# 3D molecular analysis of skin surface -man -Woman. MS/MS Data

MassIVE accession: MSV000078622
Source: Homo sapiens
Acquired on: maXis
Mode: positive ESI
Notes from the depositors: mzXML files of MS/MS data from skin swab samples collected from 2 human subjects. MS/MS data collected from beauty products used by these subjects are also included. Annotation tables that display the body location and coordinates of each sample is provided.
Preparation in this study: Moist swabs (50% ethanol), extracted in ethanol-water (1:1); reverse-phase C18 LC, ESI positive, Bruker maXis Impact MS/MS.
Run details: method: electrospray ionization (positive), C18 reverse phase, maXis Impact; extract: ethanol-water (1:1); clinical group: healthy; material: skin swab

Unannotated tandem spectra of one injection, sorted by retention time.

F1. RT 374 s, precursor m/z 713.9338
strong (>30%): 126.105 171.105 199.084 369.228 415.245 527.353 550.297 634.298 659.417 664.151 666.703 680.390 695.724 696.990 699.438 710.438 711.397 713.933

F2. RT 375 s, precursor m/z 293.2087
strong (>30%): 230.995 257.187 291.192 291.277 293.207
medium (5-30%): 127.115 155.136 157.019 173.195 189.155 216.054 231.222 231.247 241.194 251.158 277.212 286.939

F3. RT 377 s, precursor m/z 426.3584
strong (>30%): 283.199 291.199 299.253 309.307 357.164 420.885 424.203 426.353
medium (5-30%): 123.046 124.048 139.032 205.165 252.220 307.263 308.308 310.313 376.291 424.286

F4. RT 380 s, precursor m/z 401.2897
strong (>30%): 127.036 383.278 401.285
medium (5-30%): 80.908 117.936 186.972 235.122 238.995 239.237 276.695 283.263 284.138 296.210 298.008 301.177 329.188 391.704 399.244

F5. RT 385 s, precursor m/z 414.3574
strong (>30%): 112.113 151.146 201.146 205.066 229.130 238.230 248.090 255.165 290.124 295.265 354.198 361.309 370.216 393.732 395.891 399.283 412.247 414.352

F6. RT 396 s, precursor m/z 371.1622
strong (>30%): 371.162
medium (5-30%): 111.116 121.960 125.137 186.023 195.131 246.237 283.267 284.275 327.200 327.795 328.191 331.224 346.205 351.666 353.269 355.311 369.232

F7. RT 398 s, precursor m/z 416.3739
strong (>30%): 416.369
medium (5-30%): 109.113 156.057 162.975 237.226 266.793 267.034 269.048 297.277 333.136 333.277 351.142 369.176 387.188 392.186 413.333 414.264 414.357

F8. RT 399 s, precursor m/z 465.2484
strong (>30%): 385.289
medium (5-30%): 112.050 189.199 217.140 297.208 321.690 333.066 351.255 373.401 384.860 386.295 424.183 431.267 438.155 450.692 457.287 463.277 465.247

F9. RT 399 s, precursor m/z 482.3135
strong (>30%): 283.264 402.363 482.313
medium (5-30%): 125.101 149.139 153.098 164.128 223.168 244.083 279.793 284.267 371.154 425.315 445.213 463.239 467.326 468.320 479.900

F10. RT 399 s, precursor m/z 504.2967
strong (>30%): 504.295
medium (5-30%): 95.903 180.989 213.118 219.153 258.190 271.122 283.265 297.232 311.221 371.177 379.184 426.300 436.307 481.161 483.272 483.341 501.404

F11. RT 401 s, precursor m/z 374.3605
strong (>30%): 284.178 356.350 367.681 372.164 374.365
medium (5-30%): 179.187 235.204 264.235 273.178 299.122 300.170 308.321 312.297 351.174 355.274 355.690 357.284 372.214

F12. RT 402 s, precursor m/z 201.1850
strong (>30%): 201.183
medium (5-30%): 95.084 103.077 125.094 133.025 134.979 139.115 156.862 182.116 194.093
weak (<5%): 170.097

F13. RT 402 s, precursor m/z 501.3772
strong (>30%): 136.989 171.103 197.132 216.040 217.147 227.128 237.083 245.143 304.190 311.291 313.273 325.253 367.159 424.217 462.945 483.194 495.420 498.300

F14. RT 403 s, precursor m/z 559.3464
strong (>30%): 171.096 227.129 371.243 372.241 397.225 415.225 541.339 542.334
medium (5-30%): 97.100 225.159 267.194 289.193 314.275 367.258 369.095 414.694 416.239 533.961

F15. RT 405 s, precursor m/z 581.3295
strong (>30%): 578.296 581.337
medium (5-30%): 122.089 301.136 311.221 393.226 394.229 407.145 407.262 416.227 421.233 422.214 425.221 456.462 482.485 502.292 577.503 579.286

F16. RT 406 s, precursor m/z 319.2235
strong (>30%): 319.223
medium (5-30%): 177.127 189.158 193.029 236.124 247.228 301.720 302.256 317.219 317.322

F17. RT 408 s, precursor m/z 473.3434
strong (>30%): 193.123 221.115 231.141 237.143 254.078 263.908 303.936 327.197 341.205 369.186 373.201 384.162 393.234 413.151 425.294 425.360 426.255 452.278

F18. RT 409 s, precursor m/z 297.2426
strong (>30%): 91.054 99.035 121.099 123.083 123.110 133.103 138.100 151.127 153.123 163.104 183.137 243.204 261.211 267.265 279.233
medium (5-30%): 161.092 251.240 262.218

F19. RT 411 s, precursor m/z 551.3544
strong (>30%): 551.357
medium (5-30%): 111.046 145.055 186.084 188.094 209.092 213.109 233.191 287.146 322.709 446.298 465.244 466.262 520.733 545.853 549.323
weak (<5%): 199.095 285.172

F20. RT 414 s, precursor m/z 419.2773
strong (>30%): 417.376 419.276
medium (5-30%): 114.088 173.137 230.068 282.145 311.292 319.919 332.682 342.092 412.302 416.377 417.257
weak (<5%): 132.104 285.176 336.227 380.244 381.324

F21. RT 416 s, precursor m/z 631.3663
strong (>30%): 631.365
medium (5-30%): 139.070 159.078 179.147 203.050 244.152 309.185 309.259 325.238 391.177 424.774 455.317 456.258 469.313 562.394 596.328 628.728 629.407

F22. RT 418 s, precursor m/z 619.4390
strong (>30%): 619.439
medium (5-30%): 281.798 297.243 432.724 443.313
weak (<5%): 120.088 230.926 288.980 306.204 357.036 381.312 385.197 411.285 453.364 459.499 550.372 602.439 616.862

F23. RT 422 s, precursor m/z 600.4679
strong (>30%): 583.440 600.468
medium (5-30%): 117.097 134.097 165.091 178.117 211.141 221.134 234.168 237.153 257.251 280.113 301.272 308.055 308.880 311.211 584.450 596.687

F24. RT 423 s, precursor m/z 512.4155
strong (>30%): 495.386 512.409
medium (5-30%): 133.086 177.109 213.219 221.131 257.244 265.168 283.185 327.202 328.204 345.216 451.366 482.305 495.003 496.392 498.387 509.307

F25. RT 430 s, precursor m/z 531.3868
strong (>30%): 531.386
medium (5-30%): 227.158 428.264 454.364 467.968 529.340
weak (<5%): 144.086 205.194 206.779 265.171 283.266 313.226 348.743 389.891 411.474 489.920 505.765 509.293

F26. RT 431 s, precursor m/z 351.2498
strong (>30%): 351.251
medium (5-30%): 115.087 169.096 205.799 212.915 221.103 224.079 241.151 247.122 276.172 279.204 288.736 295.283 331.300 331.387 334.273 336.252 349.206

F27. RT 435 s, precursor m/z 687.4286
strong (>30%): 283.265 687.427
medium (5-30%): 144.920 238.217 240.187 332.191 341.312 343.218 393.371 415.223 481.348 557.272 598.486 606.547 619.443 684.490 685.333 685.416

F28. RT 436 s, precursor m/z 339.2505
strong (>30%): 337.097 339.248
medium (5-30%): 98.104 99.079 135.118 143.162 169.125 205.236 307.273

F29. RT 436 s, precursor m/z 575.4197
strong (>30%): 165.142 283.257 300.193 323.152 337.106 373.247 414.337 419.237 473.776 481.248 514.895 545.018 550.011 553.344 566.592 569.889 572.401 573.311

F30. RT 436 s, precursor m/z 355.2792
strong (>30%): 355.278
medium (5-30%): 99.065 119.887 125.074 160.124 201.770 257.225 259.173 285.057 286.181 294.175 297.259 313.293 314.290 319.278 323.682 330.973 331.314

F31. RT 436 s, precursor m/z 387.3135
strong (>30%): 108.906 220.934 258.219 299.142 319.161 322.097 324.323 327.200 344.192 358.239 369.239 385.182 385.294
medium (5-30%): 301.198 326.369 343.204 366.864 366.967

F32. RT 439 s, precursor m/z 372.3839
strong (>30%): 135.055 135.120 263.231 325.321 341.716 354.370 359.223 369.389 370.262 370.306 372.382
medium (5-30%): 205.020 226.259 245.220 284.235 295.262 316.146 326.298

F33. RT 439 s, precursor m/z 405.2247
strong (>30%): 325.271 326.281
medium (5-30%): 109.066 202.970 217.038 291.145 297.167 297.242 306.245 307.259 310.306 313.275 326.657 327.267 385.212 401.869 401.929 403.278

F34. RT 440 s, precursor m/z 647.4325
strong (>30%): 645.422 647.432
medium (5-30%): 110.041 143.084 268.206 291.199 319.225 337.234 358.134 423.367 443.332 496.780 549.329 563.191 582.344 587.576 609.330 645.199

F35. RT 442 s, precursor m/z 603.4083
strong (>30%): 135.118 163.073 183.955 224.141 249.188 256.043 379.007 402.217 536.784 568.357 580.286 600.374 601.392 603.402
medium (5-30%): 176.115 211.147 330.902 565.353

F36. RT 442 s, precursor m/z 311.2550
strong (>30%): 167.156 205.194 293.286 309.130 309.235 311.253
medium (5-30%): 125.097 155.129 177.161 231.068 273.184 275.218 275.271 276.275 285.173 289.782 305.949 309.188

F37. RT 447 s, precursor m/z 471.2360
strong (>30%): 471.236
medium (5-30%): 94.074 131.036 139.112 172.104 272.179 307.277 335.417 367.269 407.382 413.414 438.323
weak (<5%): 142.938 197.820 275.290 326.223 411.418 469.338

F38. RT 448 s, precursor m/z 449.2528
strong (>30%): 369.298 370.301
medium (5-30%): 141.072 169.063 193.082 225.024 230.899 245.189 246.253 247.097 279.038 312.301 317.287 325.274 370.228 371.305 413.321 446.279

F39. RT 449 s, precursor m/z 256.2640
strong (>30%): 147.893 180.152 254.180 256.263
medium (5-30%): 110.101 129.057 159.963 163.947 190.145 219.119 220.051 223.790

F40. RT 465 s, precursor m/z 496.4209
strong (>30%): 106.081 133.092 167.153 187.151 222.144 283.786 284.195 294.928 374.329 384.873 402.121 437.378 478.999 479.391 479.798 480.033 493.371 496.420

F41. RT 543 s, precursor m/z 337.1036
strong (>30%): 337.104
medium (5-30%): 133.844 165.157 177.093 178.790 181.190 204.089 205.071 226.214 269.957 303.299 332.380 335.195
weak (<5%): 120.029 195.070 304.305 318.880 318.984

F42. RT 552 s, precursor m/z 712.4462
strong (>30%): 227.211 343.108 573.387 641.451 675.910 678.451 678.953 679.460 690.107 703.816 708.944 708.980 709.433 709.490 709.953 710.150 710.495 710.544

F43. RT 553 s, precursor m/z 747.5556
strong (>30%): 747.558
medium (5-30%): 157.013 176.082 228.200 252.872 283.273 315.070 362.926 678.454 685.441 694.732 722.418 725.229 737.334 744.979 745.164 745.549 745.847

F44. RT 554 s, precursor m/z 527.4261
strong (>30%): 388.845 527.425
medium (5-30%): 188.113 199.095 209.112 236.246 275.171 485.348 497.499 508.304 510.987 524.377 524.418 524.599 525.002 525.335 525.401 525.605

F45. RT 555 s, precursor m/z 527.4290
strong (>30%): 527.430
medium (5-30%): 146.980 199.031 226.957 271.316 295.943 298.778 306.172 320.873 331.739 386.714 481.315 495.885 524.014 524.342 524.380 525.423 525.852

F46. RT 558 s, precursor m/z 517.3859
strong (>30%): 517.380
medium (5-30%): 100.123 107.969 158.970 196.133 233.113 243.946 266.969 327.892 384.688 430.325 466.277 467.515 482.301 482.791 506.032 514.999 515.382

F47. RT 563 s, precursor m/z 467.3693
strong (>30%): 332.809 426.346 429.364 465.285 467.372
medium (5-30%): 447.369 465.388

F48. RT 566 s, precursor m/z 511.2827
strong (>30%): 142.938 511.284
medium (5-30%): 142.977 143.933 144.930 146.102 155.067 243.934 244.799 264.960 285.821 307.922 309.321 333.197 490.443 506.126 509.317 509.566

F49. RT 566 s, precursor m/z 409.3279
strong (>30%): 409.330
medium (5-30%): 115.960 223.909 226.963 239.124 270.980 339.160 341.127 390.873 407.209
weak (<5%): 369.316 383.990 407.341

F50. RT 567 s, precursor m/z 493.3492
strong (>30%): 493.344
medium (5-30%): 135.051 149.093 215.189 224.928 258.133 325.805 327.247 349.239 350.247 423.392 425.331 444.876 458.811 469.363 479.416 491.356
weak (<5%): 328.249

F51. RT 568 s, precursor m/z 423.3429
strong (>30%): 423.345
medium (5-30%): 210.043 216.922 226.954 346.238 397.179

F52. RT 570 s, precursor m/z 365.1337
strong (>30%): 365.135
medium (5-30%): 158.964 226.948 259.199 269.120 281.791 323.958 335.373 357.012 361.695
weak (<5%): 110.900 122.092 166.875 237.278 295.703 319.211 360.175 361.218

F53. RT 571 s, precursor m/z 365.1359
strong (>30%): 365.137
medium (5-30%): 158.131 158.964 208.147 226.948 300.729 352.652
weak (<5%): 184.895 195.832 215.990 252.884 255.178 262.082 268.817 277.872 363.154 363.188 363.252

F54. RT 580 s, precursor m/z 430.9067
strong (>30%): 226.951
medium (5-30%): 158.966 166.128 172.878 190.101 190.224 226.912 227.960 228.964 249.059 269.136 294.938 295.947 298.011 362.912 365.128 429.311 429.368

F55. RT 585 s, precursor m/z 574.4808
strong (>30%): 255.248 282.287 461.405 537.560 537.864 538.373 538.890 554.498 562.886 572.389 572.432 574.478
medium (5-30%): 258.985 259.113 339.157 346.213 537.372 571.061

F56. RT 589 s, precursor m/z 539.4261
strong (>30%): 539.432
medium (5-30%): 184.891 201.957 204.969 212.132 226.953 265.953 269.960 402.066 408.742 447.947 470.336 518.014 524.493 524.534 536.359 537.373 537.874

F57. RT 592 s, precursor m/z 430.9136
strong (>30%): 226.949
medium (5-30%): 149.016 158.964 175.862 182.896 191.110 209.254 227.959 252.002 294.933 362.912 365.135 366.142 411.374 428.228 429.370
weak (<5%): 363.929

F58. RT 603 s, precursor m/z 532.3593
strong (>30%): 529.872 532.358
medium (5-30%): 74.975 226.954 309.685 396.227 398.381 485.313 496.337 508.013 509.310 509.670 521.369 521.856 529.344 529.394 529.637 530.375

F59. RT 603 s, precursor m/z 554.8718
strong (>30%): 226.948 509.984 511.361 539.008 541.998 551.370 551.701 552.370 552.395 553.348 554.876
medium (5-30%): 113.068 366.876 383.241 488.840 551.879 552.380 553.147

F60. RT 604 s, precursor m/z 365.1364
strong (>30%): 149.020 161.133 211.022 226.945 309.146 322.766 327.233 331.296 343.267 363.161
